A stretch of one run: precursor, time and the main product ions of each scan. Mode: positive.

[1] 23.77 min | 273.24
90.033;5|175.187;7|179.179;5|188.983;6|195.036;5|202.226;8|209.194;8|212.155;5|213.147;18|214.135;19|215.072;17|216.272;5|217.022;9|227.181;26|228.123;14|229.184;18|232.160;9|241.155;7|245.082;27|246.174;12|255.147;100|256.171;17

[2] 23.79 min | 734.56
309.118;25|326.173;12|341.326;14|447.266;15|476.833;21|499.319;16|502.099;12|508.285;10|537.280;14|601.311;14|606.817;24|652.894;13|653.407;12|671.234;11|674.403;29|680.518;18|688.413;16|690.426;29|694.082;13|703.111;9|716.357;100|717.396;28

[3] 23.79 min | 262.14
145.958;18|188.130;13|190.087;7|201.115;6|202.164;27|203.189;15|204.004;6|206.000;100|207.208;8|215.168;8|216.143;16|217.261;10|218.219;8|219.145;7|220.081;15|226.235;12|230.060;9|233.829;6|244.145;93|245.137;15|246.187;10|247.089;62

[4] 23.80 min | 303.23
187.110;4|191.212;2|203.189;2|216.111;2|223.267;3|233.186;2|241.062;3|243.242;4|257.325;10|258.110;3|259.185;6|267.173;6|271.235;3|275.052;6|285.240;100|286.020;6

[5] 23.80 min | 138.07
56.074;7|82.079;3|95.864;100|110.085;16|119.939;9|121.118;3|122.955;4|138.071;100

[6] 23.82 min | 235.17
112.992;3|123.006;5|145.046;5|161.131;5|162.953;16|164.027;3|175.180;12|177.110;3|178.107;4|179.048;100|189.097;11|189.999;8|191.146;8|192.122;14|193.050;11|193.998;8|199.148;4|205.183;5|206.987;8|215.180;3|217.000;88|218.090;15

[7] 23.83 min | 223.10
136.052;7|147.013;5|149.126;4|152.114;5|153.146;4|160.209;5|161.163;4|162.152;6|163.108;17|163.988;7|165.208;7|166.217;6|176.975;84|178.075;10|179.055;5|181.120;20|187.055;6|195.051;28|205.117;100|206.108;10|206.982;10|208.098;10

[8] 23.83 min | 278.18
126.062;4|147.073;2|165.985;3|201.031;8|204.174;8|216.004;4|217.042;2|218.084;6|219.155;40|222.203;4|232.198;16|233.200;5|234.152;4|235.030;30|236.132;100|236.921;7|246.074;3|249.290;2|250.140;7|260.187;63|261.106;15|261.929;2

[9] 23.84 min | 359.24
186.993;5|228.188;5|233.132;6|251.189;11|265.290;5|273.133;6|276.880;9|295.168;6|299.221;14|300.048;6|301.099;7|313.213;18|314.333;14|316.304;11|317.184;13|318.380;6|327.268;6|331.247;13|332.088;10|340.215;15|341.080;100|342.247;17

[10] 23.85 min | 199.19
68.890;6|82.013;19|82.950;9|84.009;23|93.943;10|95.084;6|96.022;16|96.991;17|98.072;12|100.054;11|110.999;23|112.082;11|114.976;7|122.006;6|140.183;7|155.993;6|156.981;37|159.018;8|164.121;6|171.084;34|181.032;100|182.045;10

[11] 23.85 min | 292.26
204.130;3|215.072;3|219.097;100|229.217;3|230.881;2|232.234;3|234.185;2|245.969;10|247.010;6|248.241;3|250.089;6|256.218;3|260.069;2|264.106;5|265.051;2|274.093;40|275.187;16|278.226;2

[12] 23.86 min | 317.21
149.087;5|189.065;4|192.994;4|197.238;5|207.010;4|227.049;5|229.233;5|231.096;5|239.029;6|255.118;4|257.136;12|261.117;6|263.063;4|271.212;13|273.154;4|275.214;7|281.314;15|285.171;5|287.078;5|289.247;17|299.053;100|300.269;5

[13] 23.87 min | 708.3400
294.309;10|362.156;13|391.049;5|421.191;9|467.324;7|493.322;5|550.147;7|558.554;7|580.312;13|584.209;5|584.954;6|592.001;5|622.206;5|646.263;16|648.616;24|650.219;12|662.203;5|672.327;24|676.236;17|690.224;100|691.095;39|699.049;26

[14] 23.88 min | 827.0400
303.086;12|360.169;7|453.175;15|479.344;19|484.082;7|520.088;11|536.218;21|567.250;9|692.394;10|712.305;6|737.386;11|747.323;9|772.751;11|781.308;13|783.560;11|790.199;10|791.323;10|796.395;15|797.531;17|808.346;11|809.163;100|818.360;32

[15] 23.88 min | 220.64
122.086;8|133.030;6|135.098;9|150.133;6|161.168;9|161.981;12|163.057;17|163.992;8|165.042;15|174.040;11|174.990;34|176.077;14|177.126;31|178.104;17|179.096;37|191.184;9|192.036;14|192.991;11|202.144;94|203.122;100|204.119;48|205.157;19

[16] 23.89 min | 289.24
145.015;8|176.988;7|187.196;7|189.072;5|191.139;6|203.042;8|204.186;5|205.135;6|211.178;5|215.153;6|225.104;12|229.089;7|230.090;6|231.157;5|243.191;12|243.992;13|246.121;5|247.188;9|252.974;8|261.153;13|271.090;100|272.149;24

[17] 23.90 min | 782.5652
360.280;11|366.237;45|374.379;37|399.209;21|480.403;24|524.285;14|589.872;14|622.329;25|624.140;34|651.936;26|656.361;18|689.300;14|692.493;46|694.086;18|709.702;15|711.736;19|719.226;12|739.440;11|741.049;16|746.878;39|750.140;87|764.264;100

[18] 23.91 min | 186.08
60.028;2|70.997;3|95.901;2|97.939;3|102.991;3|125.041;2|126.005;21|127.073;11|130.130;6|137.997;11|140.046;6|141.979;2|143.141;2|143.997;21|167.984;100|169.058;3|171.218;3

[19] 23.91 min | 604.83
255.236;18|271.226;30|335.256;19|487.814;43|488.449;19|492.996;36|516.128;21|517.198;28|524.773;19|525.471;20|530.336;37|531.962;27|536.886;21|542.163;57|558.340;19|559.541;28|560.302;29|561.265;26|568.323;28|569.021;19|586.103;100|587.134;89

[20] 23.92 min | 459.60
230.160;6|285.230;5|360.130;5|377.226;6|379.196;6|396.042;9|399.272;6|401.241;7|406.378;5|413.286;6|414.257;11|415.159;9|417.105;7|418.237;6|423.285;23|424.182;11|427.181;6|428.922;6|441.200;100|442.158;34|443.179;8|450.231;21

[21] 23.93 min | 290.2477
88.045;3|93.017;5|94.955;17|107.008;5|120.986;41|135.072;58|158.968;3|175.149;28|177.066;100|203.127;3|218.096;3|220.132;3|227.202;3|230.109;4|231.240;4|244.248;6|246.046;13|254.159;2|258.189;4|262.214;10|272.094;35|273.097;12

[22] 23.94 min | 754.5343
268.150;4|469.328;5|478.554;5|488.185;5|498.367;3|561.759;3|571.153;10|571.682;7|608.266;4|626.430;3|648.141;3|652.205;4|693.241;4|694.403;3|695.320;100|696.169;6|710.319;5|711.241;5|712.455;4|735.624;10|736.336;4|737.126;12

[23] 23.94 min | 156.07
59.990;2|72.957;3|85.948;4|95.985;14|96.996;2|110.005;30|110.967;5|113.095;6|113.988;67|114.959;10|123.984;3|128.011;19|129.068;3|137.946;100|139.016;6

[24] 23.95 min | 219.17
106.895;5|126.933;6|145.093;7|146.957;4|148.116;3|149.178;6|158.981;5|159.932;4|161.088;4|163.135;10|173.174;10|174.097;7|175.127;4|176.096;4|176.951;22|178.120;5|187.116;4|191.156;23|191.963;5|201.026;48|202.113;9|203.117;100

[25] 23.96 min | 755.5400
281.069;8|527.494;7|545.013;4|569.101;5|572.546;14|575.927;6|586.139;7|594.559;5|674.363;6|686.915;5|694.186;6|695.342;12|696.268;100|697.206;8|701.183;6|711.056;7|711.577;16|719.352;16|724.268;10|736.900;20|737.411;17|738.479;16

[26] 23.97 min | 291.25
95.088;12|121.025;30|122.022;14|134.956;29|136.069;19|175.067;19|176.068;14|177.034;43|178.177;56|189.199;7|191.043;7|205.194;6|216.951;6|231.944;7|245.129;19|247.245;11|249.098;13|255.062;6|259.050;7|263.141;14|273.052;100|274.077;18

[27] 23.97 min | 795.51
368.322;23|421.233;13|472.137;12|478.827;26|499.309;12|541.576;12|551.347;17|595.321;100|610.024;18|667.421;29|676.804;24|678.519;37|712.658;15|715.411;16|733.492;23|741.219;12|748.998;28|759.026;23|759.668;18|763.926;14|776.646;22|777.215;100

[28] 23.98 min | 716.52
232.152;18|293.337;10|355.148;12|424.897;17|440.087;24|470.161;9|475.890;6|512.924;14|570.450;12|575.556;100|580.201;15|596.476;18|598.108;8|610.124;9|653.452;6|656.410;15|658.427;11|671.159;31|680.865;13|686.605;18|698.305;53|699.064;49

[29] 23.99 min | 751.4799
375.093;1|483.269;3|506.903;1|513.721;1|551.210;27|607.167;1|619.674;1|626.975;4|656.431;3|663.367;2|676.026;2|677.481;5|679.617;1|681.032;4|689.500;2|690.412;1|707.208;3|715.422;1|723.577;1|733.299;7|734.398;1|751.485;100

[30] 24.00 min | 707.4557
260.252;1|371.445;1|385.893;1|441.536;1|463.301;1|473.095;1|480.996;1|503.914;1|507.277;10|528.149;1|619.478;2|627.310;1|628.014;1|629.948;1|635.228;1|644.395;2|650.775;1|663.328;1|671.460;2|689.104;8|689.942;1|707.465;100

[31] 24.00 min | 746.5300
227.211;96|331.316;17|358.230;6|401.122;5|409.121;5|440.894;6|455.417;6|493.314;7|583.097;10|641.700;9|659.216;9|673.801;9|684.939;34|687.846;7|703.239;7|709.925;8|711.342;6|714.888;14|727.785;17|728.632;15|729.153;100|732.309;9

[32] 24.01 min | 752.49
407.385;12|469.984;14|504.205;19|508.071;13|523.201;9|523.918;21|551.615;13|552.310;100|587.520;11|588.085;10|591.138;28|595.600;10|664.821;28|692.661;11|699.103;14|708.921;20|716.068;53|716.958;26|721.271;13|724.951;13|734.088;25|735.672;25

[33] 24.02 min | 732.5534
289.153;11|352.199;9|381.458;11|399.078;25|430.307;14|470.130;31|475.868;10|478.367;12|496.359;38|572.167;14|580.102;18|582.362;9|619.029;12|635.286;28|647.074;13|663.875;10|669.138;20|673.209;12|686.364;27|714.176;100|715.319;10|716.155;25

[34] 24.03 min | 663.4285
335.121;3|347.038;3|390.209;3|397.420;2|406.225;2|419.432;6|463.304;100|464.237;12|483.129;3|545.375;3|574.650;7|575.350;6|603.572;3|604.308;3|607.140;2|616.612;3|620.189;3|625.337;4|628.025;4|641.257;3|644.741;5|645.244;11

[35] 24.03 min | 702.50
227.204;77|305.289;6|308.968;11|337.304;4|359.133;6|402.883;6|403.399;5|413.046;4|459.022;3|491.099;3|494.199;3|575.453;8|622.106;7|623.157;4|628.035;3|641.251;5|642.093;5|652.061;4|658.346;4|684.038;14|685.114;100|686.332;7

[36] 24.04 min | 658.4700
227.190;100|247.132;5|315.250;6|319.708;3|403.057;3|443.363;4|494.235;3|509.076;3|558.341;4|573.326;5|584.284;4|597.180;17|599.484;4|611.854;5|613.390;7|615.329;9|623.376;5|626.429;3|631.096;5|640.040;18|640.721;17|641.315;80

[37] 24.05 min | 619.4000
289.137;1|330.121;1|375.389;1|419.165;15|420.199;2|423.363;1|442.773;1|458.213;1|475.168;1|480.162;1|491.408;3|501.239;1|507.161;1|513.367;1|531.335;2|534.351;1|575.115;3|591.568;1|596.512;1|600.820;4|601.477;3|619.394;100

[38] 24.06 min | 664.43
375.406;3|382.185;2|419.387;6|437.226;3|463.272;100|464.210;41|553.561;2|620.460;2|630.327;3|646.173;10|647.164;7|648.374;3

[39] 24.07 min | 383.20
193.170;2|207.068;3|253.053;3|267.135;22|271.195;3|281.113;13|309.246;2|323.164;3|327.133;100|337.127;4|339.037;2|347.023;3|361.303;2|365.073;18

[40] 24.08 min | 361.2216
185.086;12|258.892;100|287.034;5|325.157;2|343.087;13

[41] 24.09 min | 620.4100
323.001;3|393.035;4|419.265;100|420.150;52|443.922;5|487.558;4|492.056;3|500.538;5|521.335;3|531.345;7|532.485;4|539.114;7|545.068;5|558.081;5|575.110;4|576.350;4|577.180;4|584.116;10|584.672;5|593.629;3|602.140;16|602.893;8

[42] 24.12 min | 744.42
328.304;3|383.226;100|384.147;93|384.971;4|395.288;2|603.627;2|700.261;2|701.511;4|708.412;3|725.782;8|726.521;4

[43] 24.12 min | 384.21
207.089;3|208.095;4|267.122;10|268.031;13|271.882;2|281.159;8|282.072;15|327.053;28|328.143;100|329.047;2|338.270;3|340.166;4|348.102;4|366.153;11|367.164;5

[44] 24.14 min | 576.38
375.221;14|376.235;3|487.442;2|531.260;1|558.107;3|559.211;1|576.383;100

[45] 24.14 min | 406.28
259.003;16|360.237;4|361.055;100|362.028;2|388.178;12|389.064;5

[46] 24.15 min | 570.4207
227.207;84|298.019;3|299.108;2|315.285;2|327.157;2|359.085;2|527.133;2|552.209;22|553.138;100

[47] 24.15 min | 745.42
303.099;9|328.184;8|383.064;100|384.125;39|385.188;91|389.096;8|406.392;8|407.112;9|421.170;8|449.348;13|570.208;17|600.147;7|632.961;6|698.494;20|701.264;29|709.482;25|710.477;11|713.780;6|717.397;14|726.957;46|727.506;17|728.182;43

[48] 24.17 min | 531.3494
287.151;8|331.197;100|332.282;14|403.342;8|417.281;5|443.390;12|486.941;4|488.313;7|495.304;12|513.179;33|514.011;6

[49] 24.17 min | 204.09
125.916;68|137.922;14|144.110;4|162.988;3|168.013;36|174.160;2|176.163;9|185.983;100|188.982;9

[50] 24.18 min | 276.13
162.202;4|176.116;11|186.076;11|200.913;7|204.246;9|216.176;8|217.275;4|218.237;4|229.103;3|230.121;21|231.129;7|232.178;4|233.095;14|234.143;22|235.070;4|240.034;5|243.992;4|257.183;10|258.161;100|259.251;13|261.177;9|262.117;3

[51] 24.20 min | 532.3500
291.316;6|331.178;100|332.244;49|333.082;6|366.919;14|387.726;4|443.204;7|452.225;4|470.118;8|486.675;9|487.913;13|488.465;9|489.304;11|491.283;4|494.018;4|494.566;5|496.119;5|500.954;5|514.146;56|515.023;41|517.021;4

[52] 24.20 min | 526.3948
227.213;67|342.136;2|455.067;3|465.426;2|491.092;4|499.097;2|508.157;13|509.117;100

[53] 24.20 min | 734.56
307.978;5|381.115;6|401.227;10|415.248;7|421.211;7|436.144;6|439.223;5|451.322;6|522.479;10|607.483;9|632.304;9|643.291;14|655.379;10|661.086;17|662.225;10|671.729;5|689.804;13|690.602;18|694.303;7|706.801;12|716.203;100|717.383;16

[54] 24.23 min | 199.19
69.040;20|80.873;23|81.933;13|82.950;23|84.008;13|94.927;9|97.964;14|106.968;8|107.994;9|111.033;10|114.029;9|115.068;14|122.018;15|127.932;9|139.074;10|152.892;16|157.005;47|162.892;8|171.117;16|172.131;9|180.976;100|181.913;12

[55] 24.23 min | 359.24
174.173;5|229.124;6|236.072;4|243.166;4|251.118;5|259.133;4|282.177;3|299.314;16|300.372;8|301.261;8|309.220;4|313.200;10|315.222;12|316.163;6|317.364;7|323.152;13|324.164;5|331.100;8|332.076;7|340.266;10|341.080;100|342.136;19

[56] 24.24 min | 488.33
260.995;12|287.172;100|288.178;36|388.188;10|428.444;10|442.117;14|442.952;18|444.338;14|445.261;20|452.088;16|470.197;70|471.271;36

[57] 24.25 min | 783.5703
272.148;13|391.370;7|403.368;7|409.062;11|448.098;10|449.145;8|488.252;12|490.460;25|494.373;8|515.156;17|537.888;11|541.167;9|547.327;7|667.063;9|692.962;12|703.001;7|728.669;8|739.409;18|747.285;14|748.135;14|751.337;7|765.168;100

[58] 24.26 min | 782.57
371.356;16|380.165;11|403.245;10|429.002;17|444.117;18|486.407;12|550.257;16|612.282;12|625.156;43|640.182;28|666.763;14|669.196;9|675.762;16|686.397;30|706.297;10|715.004;35|718.922;11|738.118;16|739.821;16|746.129;21|755.054;28|764.440;100

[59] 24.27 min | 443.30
243.209;18|286.127;10|304.117;9|353.218;13|362.239;9|365.204;12|369.231;8|372.122;17|383.345;26|385.281;9|397.380;13|399.180;11|400.297;9|401.202;9|406.958;15|411.435;9|414.831;10|415.448;7|424.319;15|425.108;100|426.076;41|433.932;10

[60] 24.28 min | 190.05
94.951;4|107.029;3|108.053;5|111.893;3|119.161;3|123.994;4|126.167;3|130.041;3|134.085;4|142.012;2|143.939;5|148.005;13|148.871;100|153.983;2|160.973;11|162.021;18|171.940;37|173.004;8|174.171;2|175.176;5

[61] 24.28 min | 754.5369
377.254;2|412.354;4|549.439;7|571.366;23|593.145;3|642.200;2|678.567;3|680.339;4|695.359;100|708.166;3|710.101;5|724.347;7|736.223;12

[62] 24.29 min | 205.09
108.915;3|121.126;3|127.067;4|144.942;2|148.980;100|151.041;2|159.047;5|160.127;3|161.086;5|163.073;26|163.891;8|168.941;14|177.122;10|187.015;45|188.044;11|188.918;2

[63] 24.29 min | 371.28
187.203;5|203.196;8|230.216;5|258.911;9|297.210;5|300.195;4|307.863;5|310.209;6|311.309;6|315.382;6|325.265;7|327.223;25|330.124;5|330.662;5|335.027;12|339.215;6|342.283;5|343.370;7|352.243;6|353.130;100|353.892;11|355.251;5

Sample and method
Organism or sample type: Spheciospongia vesparium
Instrument: 7T LTQ FT Ultra, Thermo Fisher Scientific
Setting: near-shore hard bottom reef
Material: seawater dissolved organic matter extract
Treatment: inhalant reef water
Method: reverse phase LC, positive ESI, FT-ICR
Title: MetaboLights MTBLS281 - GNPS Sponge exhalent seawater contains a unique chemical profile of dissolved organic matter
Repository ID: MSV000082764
